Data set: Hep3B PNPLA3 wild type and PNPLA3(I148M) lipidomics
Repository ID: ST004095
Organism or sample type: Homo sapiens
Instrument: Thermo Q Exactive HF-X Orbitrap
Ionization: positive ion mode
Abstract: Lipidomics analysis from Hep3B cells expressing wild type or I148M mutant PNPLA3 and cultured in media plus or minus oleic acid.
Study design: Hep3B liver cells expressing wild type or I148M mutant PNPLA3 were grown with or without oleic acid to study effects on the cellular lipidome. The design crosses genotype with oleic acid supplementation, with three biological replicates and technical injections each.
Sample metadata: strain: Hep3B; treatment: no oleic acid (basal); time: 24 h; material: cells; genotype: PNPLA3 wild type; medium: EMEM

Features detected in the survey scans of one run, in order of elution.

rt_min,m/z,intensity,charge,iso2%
5.01,228.1959,1.1e6,1,-
5.01,244.1908,6.3e5,1,-
5.33,284.2948,1.1e6,1,-
5.39,429.2104,8.8e5,1,8
5.42,352.2457,5.5e5,-,-
5.47,719.6492,6.2e5,-,-
5.49,739.5732,6.2e5,-,-
5.55,746.6766,3.5e6,1,14
5.56,745.6566,4.4e6,-,-
5.58,723.6010,3.6e6,1,12
5.58,725.6876,8.6e5,1,-
5.67,450.3575,1.8e6,-,-
5.75,451.3612,5.7e5,1,-
5.78,209.0808,1.9e6,1,-
5.78,490.3890,6.1e5,-,-
5.80,798.5875,5.7e6,1,15
5.80,819.5167,3.6e6,1,22
5.80,279.1589,1.9e6,1,-
5.80,464.3733,1.6e6,-,-
5.80,520.4359,1.2e6,-,-
5.81,435.3215,5.4e6,1,3
5.81,464.3369,2.1e6,1,5
5.81,422.3260,7.1e5,-,-
5.83,783.5745,7.8e5,1,-
5.95,393.2974,4.0e6,1,3
5.95,371.3155,1.2e6,1,-
5.95,416.3733,1.0e6,1,-
5.95,388.3421,5.9e5,1,-
6.05,552.4024,2.4e6,1,6
6.11,510.3554,6.8e5,1,-
6.16,725.6080,9.0e5,1,-
6.17,723.6009,7.4e6,-,-
6.17,745.6566,6.7e6,-,-
6.17,746.6735,3.6e6,1,17
6.17,665.5977,2.3e6,1,12
6.19,683.6083,1.9e6,1,14
6.19,739.5738,1.1e6,1,20
6.22,699.6035,1.6e6,1,-
6.23,703.6288,4.8e6,1,7
6.23,724.6042,3.6e6,-,-
6.23,718.6460,1.3e6,-,-
6.23,438.3789,8.3e5,1,-
6.26,725.6876,1.6e6,1,-
6.28,683.6570,1.2e6,-,-
6.28,367.3358,1.2e6,1,-
6.34,570.4576,2.6e6,-,-
6.37,526.4313,2.4e6,-,-
6.37,401.3412,8.8e5,1,-
6.40,614.4838,2.4e6,1,-
6.40,955.7088,6.0e5,2,-
6.40,731.2520,5.7e5,-,-
6.42,723.1427,2.1e6,1,57
6.42,658.5099,2.1e6,-,-
6.42,482.4050,1.9e6,1,-
6.42,445.1199,1.9e6,1,23
6.42,371.1011,1.9e6,1,18
6.42,707.1687,1.8e6,1,55
6.42,702.5364,1.6e6,-,-
6.42,415.1273,1.2e6,1,17
6.42,732.2467,8.3e5,1,25
6.42,355.0698,7.2e5,1,18
6.42,489.1460,6.6e5,1,24
6.42,429.0886,6.5e5,1,-
6.42,341.1086,6.2e5,1,-
6.42,643.1508,5.6e5,3,-
6.42,716.2292,5.5e5,1,42
6.51,527.4347,7.9e5,-,-
6.51,790.5890,7.4e5,-,-
6.54,746.6728,3.7e6,1,16
6.54,739.5738,1.3e6,1,-
6.54,571.4610,9.2e5,-,-
6.59,704.6336,1.5e6,-,-
6.59,700.6069,8.5e5,-,-
6.59,703.5400,6.0e5,-,-
6.63,703.6283,4.9e6,-,-
6.63,725.6877,1.5e6,-,-
6.63,312.3260,1.3e6,1,-
6.71,726.6923,6.5e5,-,-
6.75,630.1906,6.0e5,1,44
6.77,494.3605,1.7e6,1,-
6.89,482.3242,1.0e6,-,-
6.91,538.4234,1.5e6,1,-
6.91,463.3533,1.3e6,1,-
6.91,859.6058,1.1e6,1,-
7.04,552.1967,6.0e5,-,-
7.09,457.2714,1.6e6,-,-
7.10,441.2975,5.3e6,1,-
7.10,419.3155,5.1e6,1,5
7.10,464.3733,2.3e6,1,-
7.10,729.6504,1.4e6,1,17
7.12,612.1634,1.4e6,1,36
7.12,760.6928,6.2e5,1,15
7.13,718.6461,1.6e6,1,13
7.15,665.5979,2.4e6,1,-
7.15,683.6084,2.2e6,1,-
7.15,352.2457,6.4e5,1,-
7.16,699.6036,1.7e6,-,-
7.29,338.3416,2.6e6,1,-
7.29,470.4204,1.0e6,1,-
7.29,360.3234,8.0e5,1,-
7.30,492.4028,9.4e5,1,-
7.36,647.5121,5.6e5,1,-
7.41,784.5128,6.1e5,1,-
7.44,781.1872,1.4e6,1,63
7.44,797.1614,1.4e6,1,63
7.46,415.1274,8.5e5,1,18
7.46,371.1011,7.9e5,1,18
7.46,445.1199,6.7e5,1,27
7.46,355.0697,5.5e5,1,-
7.48,760.6939,6.0e5,1,-
7.50,849.5072,7.1e5,1,19
7.51,867.5171,4.6e6,1,15
7.51,889.4990,2.6e6,1,20
7.51,729.6503,1.1e6,1,16
7.53,772.5488,7.3e5,1,-
7.53,774.7102,6.5e5,1,-
7.59,606.4494,1.2e6,1,-
7.61,673.5282,2.0e6,1,8
7.61,311.2580,1.6e6,1,-
7.61,564.4024,7.3e5,1,-
7.62,810.5279,3.8e6,1,14
7.62,793.5015,1.0e6,1,16
7.62,815.4836,6.5e5,1,-
7.62,759.6724,5.7e5,-,-
7.67,814.5595,1.0e6,1,-
7.68,650.4757,2.0e6,1,10
7.73,580.4340,8.2e5,1,-
7.75,538.3870,9.4e5,1,-
7.76,860.5440,7.8e5,1,-
7.87,886.5592,1.4e6,1,19
7.90,704.2092,5.9e5,1,47
7.93,836.5438,1.7e6,1,-
7.93,337.2735,6.9e5,1,-
8.14,661.5278,1.2e6,1,10
8.18,686.1822,2.1e6,1,49
8.20,271.1515,7.4e5,-,-
8.24,822.5643,9.2e5,1,-
8.26,824.5420,1.2e6,1,17
8.26,325.2736,5.8e5,1,-
8.29,862.5591,5.9e5,1,21
8.31,798.5640,3.2e6,1,-
8.31,886.5589,2.4e6,1,20
8.31,385.2735,1.3e6,-,-
8.31,387.2895,7.5e5,1,-
8.34,626.2153,2.0e6,1,43
8.38,676.4911,2.4e6,1,10
8.38,852.5535,1.5e6,1,21
8.40,800.5759,8.5e5,1,-
8.41,776.5765,8.1e5,1,14
8.41,772.5496,7.8e5,1,-
8.41,719.5701,7.6e5,1,-
8.41,874.5435,7.3e5,1,-
8.44,664.4908,1.3e6,1,-
8.47,687.5433,9.9e5,1,-
8.47,824.5796,9.7e5,-,-
8.47,217.1046,6.0e5,-,-
8.54,774.5039,1.2e6,1,-
8.55,522.3918,7.2e5,1,-
8.56,871.1800,9.2e5,1,83
8.56,855.2047,9.1e5,1,89
8.58,415.1270,6.3e5,1,-
8.59,679.5747,1.4e6,1,-
8.63,429.3725,2.0e6,-,-
8.63,448.3907,6.6e5,1,-
8.64,710.4753,3.8e6,1,12
8.64,717.5538,2.6e6,1,-
8.64,469.3651,1.4e6,1,-
8.64,430.3790,1.2e6,1,-
8.72,828.5535,2.9e6,1,-
8.72,888.5749,7.5e5,1,18
8.72,352.2455,6.5e5,1,-
8.76,639.5821,1.4e6,-,-
8.76,724.5280,6.3e5,1,-
8.78,313.2735,5.3e6,1,-
8.78,795.5165,3.0e6,1,17
8.78,817.4982,1.8e6,1,15
8.78,520.4334,7.3e5,1,-
8.80,566.4541,3.2e6,1,8
8.80,798.5638,2.9e6,1,-
8.80,498.4512,1.1e6,1,-
8.80,1169.7152,9.2e5,1,29
8.81,657.5925,5.6e6,-,-
8.81,800.5196,3.8e6,1,-
8.81,690.5060,2.3e6,1,-
8.81,758.4727,1.2e6,1,-
8.81,640.5854,8.1e5,1,-
8.81,659.5997,8.0e5,-,-
8.81,1022.6623,6.7e5,1,35
8.82,595.4721,1.1e6,1,-
8.82,857.5167,8.2e5,1,-
8.84,874.5435,2.7e6,1,27
8.84,597.4875,2.4e6,1,10
8.84,674.6194,8.8e5,-,-
8.85,658.5959,2.8e6,-,-
8.87,854.5689,4.0e6,1,21
8.87,637.6239,1.3e6,1,-
8.87,825.5834,6.4e5,-,-
8.89,804.5216,1.0e6,1,-
8.89,285.2422,8.5e5,1,-
8.89,867.5938,5.9e5,-,-
8.90,738.5292,1.6e6,1,-
8.90,865.4958,1.1e6,1,17
8.90,1659.0844,9.2e5,-,-
8.90,802.5263,6.7e5,-,-
8.92,843.5140,6.6e6,1,16
8.92,721.5008,9.3e5,1,-
8.92,573.4874,6.1e5,1,-
8.93,702.5064,5.3e6,1,-
8.93,803.5216,3.1e6,-,-
8.93,722.5333,2.1e6,-,-
8.93,824.5792,1.3e6,-,-
8.93,712.5272,9.5e5,1,-
8.95,750.5639,1.6e6,1,23
8.95,859.4822,1.1e6,1,20
8.95,1660.0886,9.2e5,1,-
8.95,866.5906,7.6e5,-,-
8.95,1496.0681,5.8e5,1,66
8.96,697.5251,5.5e6,1,10
8.96,900.5590,3.0e6,1,-
8.96,878.5690,2.3e6,1,15
8.96,623.5028,2.0e6,1,-
8.96,649.5190,8.6e5,-,-
8.96,883.5328,6.8e5,-,-
8.96,713.4967,6.6e5,1,27
9.02,782.4965,4.9e6,1,13
9.05,746.6615,1.2e6,-,-
9.05,772.5480,5.9e5,1,-
9.08,311.2578,4.3e6,1,-
9.08,769.4994,1.3e6,1,-
9.08,639.5824,1.0e6,-,-
9.10,674.6195,7.6e5,-,-
9.12,764.5437,6.7e6,1,-
9.12,657.5924,4.4e6,1,12
9.12,747.5169,2.7e6,1,10
9.13,778.2279,6.5e5,1,67
9.14,808.5124,1.2e6,1,-
9.14,888.5597,7.5e5,1,-
9.14,679.5667,7.1e5,-,-
9.16,684.6115,1.3e6,-,-
9.16,679.5768,8.9e5,-,-
9.17,706.4796,1.4e6,1,-
9.19,1153.7193,2.5e6,1,24
9.19,637.6241,9.1e5,1,-
9.19,1356.0060,6.7e5,-,-
9.21,716.4628,2.7e6,1,13
9.21,739.5133,1.2e6,1,-
9.21,365.3049,8.1e5,1,-
9.21,768.4759,6.8e5,-,-
9.22,864.5745,2.0e6,1,30
9.22,673.3712,9.7e5,-,-
9.22,683.7036,9.7e5,-,-
9.22,836.4629,5.6e5,-,-
9.22,696.1591,5.5e5,-,-
9.22,707.0221,5.5e5,-,-
9.23,683.6086,2.3e6,-,-
9.23,678.4529,1.0e6,-,-
9.23,1357.0079,7.7e5,1,-
9.25,750.5654,1.6e6,1,-
9.25,814.5585,1.4e6,1,-
9.26,595.4720,1.1e6,1,-
9.26,759.4752,6.1e5,-,-
9.28,758.4718,7.6e5,-,-
9.30,800.5791,1.1e6,-,-
9.30,387.2890,1.1e6,1,-
9.30,636.4591,6.0e5,1,-
9.31,788.5179,1.2e6,-,-
9.31,634.4795,9.6e5,1,-
9.31,1382.0217,7.2e5,-,-
9.32,826.5346,3.2e6,-,-
9.32,840.5734,2.5e6,-,-
9.35,806.5598,6.8e6,1,4
9.35,659.5128,1.1e6,-,-
9.35,1010.6625,6.1e5,-,-
9.35,710.5298,5.7e5,2,-
9.37,748.5539,1.9e6,1,-
9.37,841.5787,1.2e6,1,-
9.37,1408.0365,1.1e6,1,51
9.37,862.4781,6.0e5,1,-
9.38,699.0896,1.3e6,-,-
9.38,710.0181,1.3e6,-,-
9.38,717.5254,1.2e6,1,-
9.38,794.4929,1.0e6,-,-
9.38,727.0061,6.2e5,-,-
9.40,337.2733,2.1e6,-,-
9.40,827.5372,1.6e6,-,-
9.41,742.4774,2.5e6,1,24
9.43,883.5328,4.7e6,1,18
9.43,784.4881,1.8e6,1,-
9.43,905.5153,1.7e6,1,-
9.43,942.5823,5.5e5,-,-
9.45,724.4912,1.8e6,1,-
9.45,621.4866,1.6e6,1,-
9.45,760.2012,1.6e6,1,61
9.45,874.5569,1.3e6,1,-
9.45,1466.0200,9.4e5,1,57
9.45,214.3577,8.9e5,-,-
9.45,774.5353,5.6e5,-,-
9.46,704.6168,8.6e5,-,-
9.46,338.2768,5.9e5,-,-
9.47,880.5848,2.5e6,1,18
9.47,812.5229,1.0e6,1,87
9.47,754.6168,7.9e5,-,-
9.49,909.5473,1.6e6,1,-
9.49,521.4560,7.6e5,1,-
9.49,1458.0519,7.3e5,1,-
9.49,363.2890,6.1e5,-,-
9.50,662.4751,6.6e6,1,9
9.50,926.5742,5.5e6,1,17
9.50,649.5182,3.6e6,1,17
9.50,792.4918,8.5e5,-,-
9.50,698.5561,7.4e5,-,-
9.50,931.5293,6.3e5,1,-
9.52,214.3540,9.4e5,-,-
9.54,1434.0510,1.0e6,-,-
9.55,682.4806,1.4e6,1,-
9.58,353.3048,5.9e5,-,-
9.59,750.5066,6.0e6,1,-
9.59,1435.0553,7.2e5,-,-
9.59,1513.0282,5.6e5,-,-
9.61,677.5586,3.5e6,1,12
9.61,549.4871,3.2e6,1,12
9.61,623.5024,2.6e6,1,-
9.61,830.4977,2.2e6,1,-
9.61,700.5271,1.3e6,-,-
9.61,769.4973,1.0e6,1,-
9.61,734.5499,8.5e5,-,-
9.61,731.4650,8.0e5,-,-
9.61,734.4724,7.9e5,1,-
9.62,608.4643,2.6e6,1,-
9.62,566.4180,2.2e6,1,-
9.62,1484.0656,7.8e5,-,-
9.64,571.4721,1.3e6,1,-
9.65,852.5582,4.5e6,1,-
9.65,790.5577,3.3e6,1,-
9.65,742.5376,2.9e6,-,-
9.65,700.2344,2.6e6,1,40
9.65,768.4931,2.1e6,-,-
9.65,773.5310,1.3e6,-,-
9.65,818.5074,1.1e6,-,-
9.65,795.5135,5.6e5,-,-
9.67,576.5067,1.8e6,1,-
9.67,780.6381,1.2e6,-,-
9.67,857.5133,1.0e6,1,-
9.67,710.4743,8.2e5,-,-
9.67,814.5603,7.4e5,-,-
9.67,731.6012,7.0e5,-,-
9.67,1510.0849,6.5e5,1,-
9.67,888.4956,6.1e5,-,-
9.67,524.5035,6.1e5,-,-
9.68,733.5469,6.7e6,-,-
9.68,803.5387,4.7e6,-,-
9.68,547.4714,1.7e6,1,-
9.68,730.6568,6.2e5,-,-
9.70,820.5082,7.5e5,-,-
9.70,1460.0650,7.1e5,1,-
9.70,736.5463,5.8e5,1,-
9.71,951.2804,2.1e6,1,55
9.71,774.5724,1.7e6,1,-
9.71,214.3573,9.2e5,-,-
9.71,819.5117,6.7e5,-,-
9.73,831.5723,6.1e6,-,-
9.73,726.5433,1.7e6,1,-
9.73,676.5263,1.0e6,-,-
9.73,856.5111,7.7e5,-,-
9.73,246.1010,5.4e5,-,-
9.74,325.2734,1.6e6,1,-
9.74,1040.6733,1.2e6,-,-
9.74,761.5324,1.1e6,-,-
9.74,580.4702,7.1e5,-,-
9.74,708.5534,6.0e5,-,-
9.76,881.5145,3.9e6,1,-
9.76,730.4768,1.5e6,-,-
9.76,1589.0642,8.9e5,1,49
9.76,842.5812,7.9e5,-,-
9.76,761.5854,6.2e5,-,-
9.76,774.2171,5.8e5,-,-
9.76,725.7912,5.5e5,-,-
9.77,1735.0857,1.3e6,1,-
9.77,798.5625,1.3e6,1,-
9.77,724.7986,1.0e6,-,-
9.79,1597.0330,2.0e6,1,65
9.79,778.5618,1.7e6,-,-
9.79,1244.7834,1.6e6,1,-
9.79,1468.0380,1.2e6,1,50
9.79,823.5482,1.0e6,-,-
9.79,766.5954,9.7e5,1,-
9.79,812.5436,8.6e5,-,-
9.79,897.4810,7.9e5,-,-
9.79,786.6003,7.2e5,-,-
9.79,1041.6766,7.0e5,-,-
9.79,1593.0229,6.0e5,1,-
9.79,784.5662,5.5e5,-,-
9.80,597.4874,5.4e6,1,-
9.80,711.5404,4.8e6,1,12
9.80,840.5737,4.0e6,-,-
9.80,788.5217,3.9e6,1,13
9.80,1227.7566,3.4e6,1,28
9.80,750.5635,2.4e6,1,-
9.80,760.4866,2.4e6,1,-
9.80,1249.7378,1.9e6,1,29
